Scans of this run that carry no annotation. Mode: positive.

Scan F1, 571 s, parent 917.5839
Mass,relative abundance
621.2720,100
639.2814,68
917.5851,53
622.2753,45
915.1777,44
899.5714,25
638.2766,24
640.2854,24
900.5734,14
623.2719,11
579.2567,10
551.2635,8
915.5780,6
901.5752,5

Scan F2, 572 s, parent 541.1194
Mass,relative abundance
541.1180,100
301.0484,8
538.5297,5
264.2557,4
539.5365,3
299.0501,3
282.2656,3
300.0498,3
499.2703,2
283.2663,2
149.0238,2
283.0320,2
346.9668,2
356.0612,2

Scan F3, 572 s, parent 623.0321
Mass,relative abundance
623.0313,100
540.0042,85
477.9854,40
558.0161,29
455.9807,20
475.9893,20
393.9641,16
415.9664,11
413.9719,10
541.0038,9
331.9459,6
351.9497,6
478.9835,6
373.9575,6

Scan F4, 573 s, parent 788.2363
Mass,relative abundance
786.6284,100
785.1869,46
355.0609,40
371.0924,19
786.1785,17
788.2307,15
356.0606,14
299.0491,14
785.6066,11
359.0190,11
104.0812,10
357.0617,10
732.6528,10
223.0445,10

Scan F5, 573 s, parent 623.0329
Mass,relative abundance
623.0316,100
540.0032,90
477.9860,28
558.0142,26
393.9646,15
475.9907,15
415.9687,14
455.9835,13
413.9692,11
457.9820,8
541.0074,8
351.9527,5

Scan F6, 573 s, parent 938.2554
Mass,relative abundance
661.2631,100
355.0613,96
662.2653,39
299.0509,34
567.2361,32
429.0866,31
356.0630,30
237.0655,24
359.0222,22
617.2653,21
611.2237,19
357.0633,19
415.0314,18
223.0478,17

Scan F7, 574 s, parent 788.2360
Mass,relative abundance
355.0609,100
786.6303,47
237.0643,42
371.0938,38
299.0500,36
223.0476,32
356.0605,28
429.0799,27
284.9980,26
359.0215,25
372.0944,18
785.1932,18
281.0388,16
297.0700,13

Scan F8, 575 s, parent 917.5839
Mass,relative abundance
621.2707,100
639.2816,74
917.5825,58
622.2748,45
640.2837,30
915.1782,27
899.5741,27
638.2746,19
900.5786,16
579.2582,13
623.2723,9
641.2823,7
915.5752,7
589.2443,6

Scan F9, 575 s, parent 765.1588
Mass,relative abundance
765.1589,100
357.0596,11
355.0613,9
223.0473,8
356.0608,8
299.0509,6
301.0497,6
300.0510,5
224.0483,4
373.0914,4
225.0438,3
371.0924,3
284.9993,3
281.0385,3

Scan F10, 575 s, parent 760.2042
Mass,relative abundance
355.0615,100
299.0502,59
223.0479,59
356.0621,36
371.0927,31
281.0389,24
284.9972,22
225.0271,22
357.0602,19
429.0820,18
300.0503,16
359.0207,14
297.0716,13
224.0493,10

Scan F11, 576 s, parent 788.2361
Mass,relative abundance
355.0615,100
237.0644,62
299.0509,46
359.0203,41
371.0935,33
356.0623,30
429.0830,26
284.9980,20
223.0481,19
281.0390,15
357.0589,14
238.0655,14
341.0099,13
360.0208,11

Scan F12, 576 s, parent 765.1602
Mass,relative abundance
765.1594,100
355.0620,9
357.0598,9
356.0621,7
223.0475,7
299.0504,7
301.0492,5
300.0522,4
373.0922,3
358.0593,3
225.0421,3
284.9977,3
281.0395,3
371.0939,3

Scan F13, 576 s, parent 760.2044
Mass,relative abundance
355.0616,100
299.0507,60
223.0477,52
371.0935,34
356.0619,32
284.9976,22
225.0282,22
357.0600,20
281.0389,19
429.0823,19
300.0515,16
359.0197,16
372.0933,13
297.0702,12

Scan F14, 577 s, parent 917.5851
Mass,relative abundance
621.2713,100
639.2816,65
915.1806,64
917.5850,62
622.2751,39
640.2827,30
638.2736,25
899.5716,25
900.5765,16
795.2056,16
579.2600,12
623.2762,9
796.2076,9
589.2417,7

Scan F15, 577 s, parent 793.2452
Mass,relative abundance
355.0615,100
237.0646,82
299.0508,49
359.0204,47
356.0624,39
371.0934,32
429.0835,30
357.0596,27
284.9979,22
238.0656,20
223.0483,20
281.0388,16
360.0207,16
341.0091,15

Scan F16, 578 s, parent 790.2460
Mass,relative abundance
355.0616,100
237.0646,75
299.0507,45
359.0200,41
356.0622,36
371.0934,33
429.0832,28
284.9977,20
357.0595,19
281.0389,17
223.0478,16
341.0087,16
238.0658,16
360.0204,13

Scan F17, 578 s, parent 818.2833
Mass,relative abundance
237.0650,100
541.1194,61
299.0457,50
238.0645,43
355.0598,41
542.1198,36
373.0660,35
239.0704,30
467.1000,28
311.0877,25
163.0405,21
312.0875,19
181.0516,19
225.0242,16

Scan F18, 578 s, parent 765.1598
Mass,relative abundance
765.1600,100
355.0590,10
762.6255,10
761.6138,9
299.0513,9
357.0608,8
223.0482,7
301.0485,5
356.0604,5
225.0337,4
284.9994,3
373.0907,3
224.0459,3
286.9961,3

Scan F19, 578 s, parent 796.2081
Mass,relative abundance
796.2074,100
357.0597,31
237.0643,25
356.0619,21
355.0615,19
299.0510,16
239.0636,14
358.0604,14
238.0657,13
301.0487,12
361.0189,12
359.0195,11
300.0520,10
373.0914,9

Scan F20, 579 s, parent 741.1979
Mass,relative abundance
299.0506,100
359.0202,50
281.0388,35
149.0229,32
300.0516,28
167.0351,28
239.0801,26
415.0315,24
225.0270,23
355.0612,20
341.0087,19
344.9675,15
360.0206,14
301.0485,14

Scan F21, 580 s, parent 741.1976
Mass,relative abundance
299.0507,100
359.0201,49
281.0382,35
149.0227,30
239.0792,27
300.0512,26
167.0346,25
415.0292,24
225.0266,19
355.0617,17
360.0208,17
341.0089,16
301.0491,16
344.9679,15

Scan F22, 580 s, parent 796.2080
Mass,relative abundance
796.2074,100
357.0602,39
237.0639,37
356.0611,29
355.0611,23
239.0627,22
299.0502,19
358.0587,18
361.0179,16
301.0473,15
238.0656,15
359.0215,15
373.0916,12
300.0514,12

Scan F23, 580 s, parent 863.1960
Mass,relative abundance
795.2064,100
796.2079,79
797.2075,58
541.1179,48
373.0637,41
798.2033,25
542.1207,24
299.0426,20
467.0954,18
374.0623,15
543.1186,15
468.0975,10
469.0997,10
799.2054,8

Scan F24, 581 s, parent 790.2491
Mass,relative abundance
355.0613,100
237.0644,77
299.0511,49
359.0197,48
356.0622,36
371.0933,29
429.0823,26
357.0605,20
284.9979,19
238.0659,19
341.0093,16
281.0391,15
360.0198,15
223.0484,15

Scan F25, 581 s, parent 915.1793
Mass,relative abundance
915.1801,100
639.2823,29
621.2726,26
640.2820,11
622.2748,10
899.5721,8
638.2726,7
579.2611,7
900.5805,4
355.0628,3
623.2579,3
580.2544,3
551.2672,2
357.0609,2

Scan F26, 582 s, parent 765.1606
Mass,relative abundance
765.1598,100
762.6236,5
761.6185,5
357.0596,4
299.0518,4
355.0619,3
223.0485,3
300.0509,3
356.0637,3
225.0296,3
301.0501,3
281.0391,2
227.0248,2
284.9975,2

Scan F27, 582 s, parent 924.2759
Mass,relative abundance
355.0615,100
371.0935,46
429.0833,35
356.0623,35
359.0205,32
299.0508,27
357.0595,19
223.0480,17
372.0947,16
430.0845,16
445.1153,16
284.9981,13
341.0087,11
373.0872,10

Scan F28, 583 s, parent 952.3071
Mass,relative abundance
541.1188,100
542.1189,50
433.0701,41
543.1193,34
467.0984,27
615.1422,21
355.0608,16
507.0903,14
434.0706,14
468.0977,12
616.1395,11
544.1199,10
429.0846,10
617.1391,9

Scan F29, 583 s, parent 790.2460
Mass,relative abundance
355.0630,100
237.0639,78
359.0173,44
429.0804,38
356.0630,37
299.0497,32
371.0923,29
787.6331,24
284.9957,21
786.6290,20
223.0487,18
357.0582,16
238.0670,16
300.0507,15

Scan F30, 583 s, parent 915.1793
Mass,relative abundance
915.1788,100
639.2805,13
621.2702,11
640.2852,4
622.2767,4
579.2599,3
638.2723,3
899.5800,2
900.5807,2
552.2748,1
607.2521,1
623.2582,1
580.2600,1
167.0354,1

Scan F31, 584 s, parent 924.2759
Mass,relative abundance
355.0617,100
371.0933,41
356.0622,34
429.0829,33
359.0204,32
299.0509,28
357.0596,19
223.0480,18
372.0945,14
430.0841,14
445.1144,13
284.9977,13
341.0090,12
281.0392,11

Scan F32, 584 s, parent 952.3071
Mass,relative abundance
541.1188,100
542.1192,50
433.0698,44
543.1169,37
467.0979,29
355.0613,27
615.1406,25
507.0913,16
434.0716,14
616.1406,13
429.0827,13
468.0979,13
359.0215,12
299.0498,11

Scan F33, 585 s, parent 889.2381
Mass,relative abundance
355.0614,100
359.0202,82
429.0832,60
299.0505,52
239.0802,50
356.0623,35
225.0274,31
221.0682,28
341.0082,27
430.0836,25
360.0204,25
149.0228,23
167.0352,20
284.9977,20

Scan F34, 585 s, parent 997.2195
Mass,relative abundance
541.1191,100
929.2311,78
930.2320,67
931.2305,55
433.0705,54
542.1197,48
543.1168,32
932.2335,29
615.1395,24
467.0979,22
507.0912,21
434.0713,17
933.2281,13
616.1422,12

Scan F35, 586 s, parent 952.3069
Mass,relative abundance
541.1185,100
542.1195,45
433.0700,38
543.1175,35
467.0977,31
355.0615,23
615.1392,23
507.0906,15
429.0835,14
616.1403,14
299.0507,13
434.0706,13
359.0211,12
544.1195,11

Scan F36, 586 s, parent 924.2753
Mass,relative abundance
355.0614,100
371.0931,47
429.0827,37
356.0623,34
359.0202,33
299.0504,30
357.0593,19
223.0477,18
372.0940,16
445.1145,16
430.0839,14
284.9974,13
341.0089,11
281.0388,10

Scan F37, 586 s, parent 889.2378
Mass,relative abundance
355.0611,100
359.0198,75
429.0828,61
239.0801,52
299.0506,47
356.0614,35
225.0275,31
221.0681,27
341.0084,26
430.0832,23
360.0197,22
167.0352,20
357.0585,20
149.0225,19

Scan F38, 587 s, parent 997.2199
Mass,relative abundance
541.1184,100
929.2303,72
930.2300,70
931.2292,56
433.0699,52
542.1194,50
543.1161,31
932.2303,28
467.0973,26
507.0900,23
615.1393,21
434.0706,16
616.1386,14
544.1172,12

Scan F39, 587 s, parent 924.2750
Mass,relative abundance
355.0612,100
371.0931,40
356.0620,33
429.0829,33
359.0202,31
299.0506,28
357.0595,18
223.0477,17
372.0937,14
284.9978,14
445.1148,14
430.0840,13
341.0086,11
281.0385,10

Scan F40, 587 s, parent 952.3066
Mass,relative abundance
541.1183,100
542.1187,48
433.0706,39
543.1161,34
467.0983,29
615.1391,23
355.0619,16
507.0909,14
616.1395,13
434.0714,13
468.0981,12
544.1183,11
469.0961,11
359.0456,8

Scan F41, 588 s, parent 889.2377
Mass,relative abundance
355.0617,100
359.0201,65
429.0829,56
299.0505,53
239.0801,48
591.2586,38
356.0626,32
225.0278,31
609.2684,29
430.0829,26
360.0185,26
221.0686,26
149.0226,24
887.5759,23

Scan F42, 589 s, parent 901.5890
Mass,relative abundance
591.2590,100
623.2859,54
901.5881,45
592.2621,41
624.2888,23
563.2637,21
869.5618,14
622.2803,13
531.2362,11
870.5642,10
559.2325,10
593.2657,8
564.2667,7
625.2939,6

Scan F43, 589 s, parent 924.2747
Mass,relative abundance
355.0608,100
371.0927,44
429.0828,36
356.0617,35
359.0204,31
299.0502,29
223.0477,18
357.0581,18
372.0932,16
430.0839,16
445.1143,15
284.9977,12
281.0387,10
341.0084,10

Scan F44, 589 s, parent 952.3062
Mass,relative abundance
541.1177,100
542.1201,51
433.0705,41
543.1160,37
467.0980,31
615.1404,25
468.0999,13
507.0887,13
434.0692,13
355.0607,10
616.1440,10
617.1399,9
544.1179,9
435.0664,8

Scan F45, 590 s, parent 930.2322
Mass,relative abundance
930.2314,100
355.0612,33
357.0595,28
356.0610,24
373.0912,12
431.0788,12
299.0507,11
372.0932,11
359.0209,11
361.0180,10
358.0597,10
371.0929,9
429.0830,9
430.0840,8

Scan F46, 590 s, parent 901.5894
Mass,relative abundance
591.2595,100
623.2862,53
592.2622,41
901.5891,39
624.2892,22
563.2661,18
869.5617,15
622.2793,15
531.2374,12
559.2341,10
593.2662,9
870.5668,8
564.2677,8
625.2934,5

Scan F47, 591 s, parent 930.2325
Mass,relative abundance
930.2322,100
355.0607,33
357.0609,32
356.0626,27
299.0512,15
361.0185,15
373.0904,14
359.0206,13
358.0600,12
371.0942,12
431.0811,11
301.0494,10
430.0818,8
372.0945,8

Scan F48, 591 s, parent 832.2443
Mass,relative abundance
355.0617,100
299.0504,51
356.0620,37
239.0802,35
359.0212,21
357.0595,20
221.0694,18
415.0304,18
281.0391,16
300.0514,15
429.0837,14
225.0270,12
149.0230,11
284.9983,11

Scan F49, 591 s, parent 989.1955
Mass,relative abundance
929.2314,100
989.2004,100
930.2297,85
931.2302,72
932.2324,38
923.5740,20
933.2218,16
855.2109,10
356.0598,8
357.0626,8
924.5782,7
645.2678,6
429.0786,6
475.9952,5

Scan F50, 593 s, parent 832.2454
Mass,relative abundance
355.0620,100
299.0506,48
239.0808,38
356.0625,34
357.0603,23
221.0682,21
359.0217,21
281.0395,19
415.0303,17
429.0831,15
149.0231,15
225.0271,14
167.0353,12
300.0499,11

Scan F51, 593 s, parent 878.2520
Mass,relative abundance
355.0619,100
356.0628,45
299.0501,41
357.0626,33
359.0212,28
541.1180,22
239.0804,19
221.0684,18
415.0312,16
149.0215,15
225.0268,14
341.0111,12
878.2501,12
418.9870,11

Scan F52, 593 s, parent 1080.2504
Mass,relative abundance
1080.2537,100
355.0660,3
541.1180,2
223.0488,2
929.2278,2
360.0197,2
357.0625,2
1077.2374,2
930.2206,2
565.0759,2
371.0893,2
931.2208,1
429.0857,1
433.0693,1

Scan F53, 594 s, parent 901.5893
Mass,relative abundance
591.2599,100
623.2867,54
901.5898,43
592.2635,42
624.2899,22
563.2646,21
869.5626,14
622.2800,14
531.2381,13
559.2322,10
870.5660,9
593.2657,8
564.2668,7
625.2941,5

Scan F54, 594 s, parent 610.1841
Mass,relative abundance
355.0618,100
239.0803,38
299.0510,34
356.0618,33
284.9975,32
221.0682,20
357.0602,17
281.0388,14
167.0352,13
266.9865,13
418.9904,12
149.0230,12
415.0297,9
400.9788,9

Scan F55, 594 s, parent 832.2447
Mass,relative abundance
355.0617,100
299.0503,43
239.0802,34
356.0616,29
359.0208,21
357.0603,20
281.0383,18
221.0683,17
415.0317,15
149.0228,14
300.0503,13
429.0825,12
225.0278,11
284.9990,10

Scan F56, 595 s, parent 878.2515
Mass,relative abundance
355.0628,100
299.0502,45
357.0564,37
356.0636,34
239.0805,30
541.1194,18
284.9984,18
281.0385,16
149.0219,13
221.0679,12
359.0276,12
300.0562,12
429.0847,11
542.1268,10

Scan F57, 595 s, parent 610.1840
Mass,relative abundance
355.0614,100
239.0800,37
356.0618,35
299.0504,33
284.9975,33
221.0683,19
357.0594,19
281.0389,15
149.0229,15
266.9861,13
167.0352,13
418.9895,12
400.9781,11
300.0513,11

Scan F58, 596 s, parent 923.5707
Mass,relative abundance
645.2690,100
923.5712,89
919.5901,71
537.2247,55
920.5942,54
641.2875,51
646.2721,45
640.2850,37
613.2409,33
581.2658,26
580.2631,23
887.5646,23
538.2288,20
642.2880,16

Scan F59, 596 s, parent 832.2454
Mass,relative abundance
355.0611,100
299.0509,50
239.0798,37
356.0623,33
415.0270,19
359.0199,19
357.0598,17
221.0679,17
149.0227,16
281.0384,15
429.0827,14
300.0501,13
225.0276,12
167.0355,10

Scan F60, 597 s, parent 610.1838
Mass,relative abundance
355.0613,100
299.0506,34
356.0624,33
239.0800,33
284.9979,32
357.0592,19
221.0683,19
149.0231,14
281.0390,13
418.9886,13
266.9860,12
167.0350,12
415.0305,10
300.0516,9

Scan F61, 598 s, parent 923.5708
Mass,relative abundance
645.2693,100
919.5919,98
923.5718,94
920.5930,67
641.2886,55
640.2842,52
537.2250,46
646.2727,36
613.2421,36
581.2656,36
580.2642,35
887.5638,30
538.2277,18
642.2917,18

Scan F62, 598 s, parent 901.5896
Mass,relative abundance
591.2594,100
623.2863,54
901.5886,45
592.2629,40
624.2899,22
563.2645,19
869.5621,15
622.2784,14
531.2371,11
870.5658,10
559.2330,9
564.2679,8
593.2652,8
625.2928,4

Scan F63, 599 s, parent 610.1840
Mass,relative abundance
355.0610,100
239.0801,40
299.0506,37
356.0616,35
284.9978,34
221.0685,21
357.0594,20
149.0228,16
281.0393,15
167.0354,14
418.9894,13
266.9856,13
300.0509,10
400.9786,10

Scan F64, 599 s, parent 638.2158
Mass,relative abundance
635.5644,100
636.5626,58
635.1478,21
278.2694,21
355.0612,13
357.0602,11
636.1409,10
264.2572,10
250.2383,9
221.0703,7
618.6099,7
90.9482,7
356.0663,7
638.2134,6

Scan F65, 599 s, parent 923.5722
Mass,relative abundance
645.2694,100
923.5704,90
537.2239,53
919.5922,43
646.2727,40
613.2416,38
920.5952,33
641.2890,30
640.2841,26
581.2653,24
538.2287,20
580.2629,17
887.5627,17
614.2448,14

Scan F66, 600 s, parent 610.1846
Mass,relative abundance
355.0612,100
284.9977,39
239.0803,37
299.0505,37
356.0625,32
221.0680,23
167.0351,18
149.0227,18
418.9892,17
357.0593,16
281.0395,15
266.9862,13
300.0503,11
73.0161,11

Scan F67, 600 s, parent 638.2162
Mass,relative abundance
635.5621,100
636.5600,46
250.2355,27
635.1466,19
636.1154,12
278.2694,12
284.9957,9
296.2856,8
356.3817,7
264.2596,6
635.4257,6
379.1868,6

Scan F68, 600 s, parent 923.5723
Mass,relative abundance
645.2700,100
923.5725,88
537.2259,51
646.2735,41
613.2408,37
919.5905,34
920.5946,23
641.2878,23
581.2663,19
538.2285,18
355.0621,16
640.2845,15
614.2456,14
887.5624,13

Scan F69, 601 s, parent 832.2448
Mass,relative abundance
355.0606,100
299.0508,54
239.0799,40
356.0629,33
359.0212,22
281.0376,20
357.0610,19
221.0681,19
415.0315,16
429.0809,12
225.0272,12
300.0531,12
149.0232,10
167.0357,10

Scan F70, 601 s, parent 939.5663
Mass,relative abundance
629.2390,100
939.5680,61
661.2657,32
630.2419,30
662.2707,9
355.0629,8
514.2336,7
631.2447,6
369.0774,6
558.2198,6
356.0648,5
515.2314,5
553.2149,5
370.0847,4

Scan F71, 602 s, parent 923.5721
Mass,relative abundance
645.2705,100
923.5721,82
537.2237,51
919.5919,42
641.2867,39
646.2739,35
613.2418,33
920.5954,29
640.2808,20
538.2267,19
355.0620,17
580.2628,17
581.2622,17
887.5646,16

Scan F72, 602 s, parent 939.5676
Mass,relative abundance
629.2373,100
939.5640,82
630.2426,39
661.2655,37
662.2626,15
514.2357,10
601.2345,9
631.2410,8
585.2445,6
553.2216,6
617.2797,5
558.2242,5
602.2278,5
515.2418,5

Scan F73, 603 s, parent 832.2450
Mass,relative abundance
355.0614,100
299.0502,47
239.0804,38
356.0613,32
359.0212,20
221.0686,18
281.0378,17
357.0607,17
429.0836,17
415.0321,15
300.0528,14
167.0363,14
225.0290,12
284.9991,11

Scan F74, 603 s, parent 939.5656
Mass,relative abundance
629.2357,100
939.5656,81
630.2388,41
661.2644,35
601.2314,19
514.2280,11
662.2653,10
602.2338,9
631.2490,8
558.2218,6
603.2305,5
573.2481,4
585.2426,4
617.2770,4

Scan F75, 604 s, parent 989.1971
Mass,relative abundance
989.1982,100
355.0634,5
923.5737,4
239.0815,3
356.0616,3
357.0555,3
359.0195,3
929.2244,3
299.0506,3
429.0829,2
221.0678,2
924.5914,2
301.0432,2
645.2718,2

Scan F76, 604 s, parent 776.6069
Mass,relative abundance
776.6073,100
104.0795,15
132.0782,7
355.0595,7
359.0148,3
720.6542,3
357.0608,2
237.0638,2
541.1219,2
80.9193,2
360.0213,2
773.6494,2
178.0866,2
341.0057,2

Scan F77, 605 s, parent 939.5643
Mass,relative abundance
629.2365,100
939.5659,60
630.2416,36
661.2628,29
601.2278,26
602.2348,15
870.2244,13
869.2280,13
871.2280,12
514.2327,10
662.2659,10
631.2387,9
541.1165,8
872.2231,8

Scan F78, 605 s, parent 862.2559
Mass,relative abundance
355.0615,100
237.0640,51
299.0509,37
371.0932,34
359.0214,31
356.0606,24
429.0824,21
357.0589,16
223.0474,12
284.9971,11
445.1148,10
341.0099,8
430.0839,8
239.0796,7

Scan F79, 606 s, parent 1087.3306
Mass,relative abundance
355.0609,100
237.0648,58
371.0928,44
356.0636,34
359.0196,33
299.0511,32
429.0823,30
357.0608,21
445.1141,17
430.0823,14
223.0474,14
238.0643,13
284.9977,13
373.0881,12

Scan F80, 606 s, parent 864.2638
Mass,relative abundance
355.0617,100
237.0650,58
371.0931,36
299.0511,34
356.0627,32
359.0213,31
429.0834,25
357.0606,17
284.9984,14
223.0477,13
372.0942,13
281.0392,12
430.0835,11
445.1164,10

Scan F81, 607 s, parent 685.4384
Mass,relative abundance
685.4382,100
682.6107,1

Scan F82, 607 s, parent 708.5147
Mass,relative abundance
551.3281,100
607.3928,94
495.2625,88
663.4543,82
608.3948,45
552.3309,40
664.4604,38
496.2677,25
439.1981,11
553.3366,9
609.3985,8
665.4613,7
497.2693,5
639.4959,5

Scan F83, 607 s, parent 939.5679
Mass,relative abundance
869.2265,100
629.2380,81
870.2300,77
871.2266,64
939.5683,52
541.1200,40
373.0656,40
872.2244,36
630.2428,34
447.0872,22
661.2643,22
542.1198,20
374.0664,15
543.1187,15

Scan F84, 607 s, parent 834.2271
Mass,relative abundance
355.0616,100
299.0510,40
356.0626,36
371.0945,31
223.0480,25
359.0198,21
357.0596,19
429.0831,17
284.9989,14
372.0956,13
281.0393,12
297.0729,11
225.0277,9
373.0879,9

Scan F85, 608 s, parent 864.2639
Mass,relative abundance
355.0615,100
237.0645,59
356.0625,35
371.0933,35
299.0504,34
359.0204,32
429.0830,23
357.0598,20
284.9979,16
223.0477,14
238.0656,13
445.1149,12
372.0941,12
281.0392,11

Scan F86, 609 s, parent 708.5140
Mass,relative abundance
607.3913,100
551.3277,97
495.2622,94
663.4546,69
608.3959,35
552.3323,29
496.2688,29
664.4611,27
439.1966,14
665.4608,8
553.3360,7
609.3924,6
440.2075,4
497.2651,4

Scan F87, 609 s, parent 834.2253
Mass,relative abundance
355.0612,100
299.0503,47
223.0477,35
356.0622,34
371.0931,34
359.0203,20
357.0599,19
429.0838,18
284.9963,16
281.0399,14
225.0275,13
372.0941,13
297.0699,12
300.0522,10

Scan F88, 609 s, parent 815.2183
Mass,relative abundance
355.0620,100
299.0507,55
239.0802,39
356.0624,35
284.9977,27
359.0203,26
221.0690,24
281.0382,21
357.0598,20
149.0224,19
300.0512,18
415.0312,17
225.0279,16
167.0350,15

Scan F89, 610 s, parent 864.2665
Mass,relative abundance
355.0616,100
237.0643,56
299.0503,34
356.0620,34
371.0934,33
359.0202,30
429.0830,23
357.0595,19
284.9974,15
238.0652,13
223.0480,13
281.0388,12
445.1143,11
430.0840,11

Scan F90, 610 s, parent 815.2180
Mass,relative abundance
355.0616,100
299.0508,56
239.0799,39
356.0611,37
284.9987,24
359.0201,24
357.0592,21
225.0272,19
221.0684,19
281.0387,18
149.0227,17
167.0351,17
300.0520,17
415.0310,16

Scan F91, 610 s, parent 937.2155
Mass,relative abundance
869.2258,100
870.2275,86
871.2252,67
541.1193,49
373.0645,48
629.2376,43
872.2231,33
542.1194,26
447.0850,19
543.1166,15
630.2424,15
374.0662,14
873.2232,13
467.0995,12

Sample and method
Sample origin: Cyanobacteria
Instrument: maXis
Study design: Cyanobacteria crude extracts and solid-phase extraction (SPE) fractions were analysed by LC-MS/MS for molecular networking. The runs include extracts, fractions, pooled QC and methanol blanks, with no designed comparison between conditions.
Method: C18 reversed phase, ESI, maXis Q-TOF
Project: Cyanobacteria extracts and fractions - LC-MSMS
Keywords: Cyanobacteria
